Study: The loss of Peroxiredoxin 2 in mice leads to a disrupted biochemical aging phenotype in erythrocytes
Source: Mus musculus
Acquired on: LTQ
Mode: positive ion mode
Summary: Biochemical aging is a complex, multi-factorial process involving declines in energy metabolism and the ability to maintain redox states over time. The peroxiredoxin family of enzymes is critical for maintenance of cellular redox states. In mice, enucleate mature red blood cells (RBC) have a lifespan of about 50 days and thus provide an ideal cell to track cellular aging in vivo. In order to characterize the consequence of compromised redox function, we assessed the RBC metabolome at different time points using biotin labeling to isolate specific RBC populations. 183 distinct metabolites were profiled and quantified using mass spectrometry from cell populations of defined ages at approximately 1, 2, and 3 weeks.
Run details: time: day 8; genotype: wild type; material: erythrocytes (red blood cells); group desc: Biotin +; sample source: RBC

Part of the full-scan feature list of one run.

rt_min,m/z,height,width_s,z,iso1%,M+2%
4.58,563.4,1.4e4,2,-,-,-
4.58,562.0,1.2e4,2,-,-,-
4.58,460.5,1.1e4,2,-,-,-
4.58,553.3,1.0e4,3,-,-,-
4.59,490.0,3.4e4,2,-,-,-
4.59,620.1,1.5e4,3,-,-,-
4.59,534.5,1.1e4,6,-,-,-
4.59,441.3,1.1e4,2,-,-,-
4.59,388.1,4.4e4,2,-,-,-
4.59,323.6,3.1e4,3,-,-,-
4.59,408.7,2.9e4,4,-,-,-
4.59,387.3,2.4e4,6,-,-,-
4.59,372.2,2.2e4,4,-,-,-
4.59,574.1,2.0e4,2,-,-,-
4.59,289.0,2.0e4,3,-,-,-
4.59,309.1,1.7e4,7,-,-,-
4.59,579.3,1.6e4,5,-,-,-
4.59,328.1,1.6e4,6,-,-,-
4.59,374.2,1.5e4,5,-,-,-
4.59,526.5,1.4e4,3,-,-,-
4.59,572.9,1.4e4,2,-,-,-
4.59,457.2,1.0e4,3,-,-,-
4.59,559.8,1.0e4,4,-,-,-
4.60,514.1,7.0e4,2,1,27,15
4.60,391.1,6.1e4,3,1,40,-
4.60,373.2,2.5e4,4,-,-,-
4.60,326.3,2.4e4,3,-,-,-
4.60,371.1,1.7e4,3,-,-,-
4.60,806.4,1.6e4,3,-,-,-
4.60,568.7,1.3e4,2,-,-,-
4.61,316.2,7.1e4,3,-,-,-
4.61,284.2,4.8e4,2,-,-,-
4.61,317.2,3.1e4,3,-,-,-
4.61,285.2,2.9e4,3,-,-,-
4.61,312.2,2.3e4,3,-,-,-
4.61,306.2,2.0e4,3,-,-,-
4.61,584.1,1.9e4,2,1,54,-
4.61,311.2,1.6e4,14,-,-,-
4.61,580.6,1.2e4,2,-,-,-
4.61,595.1,3.0e4,2,-,-,-
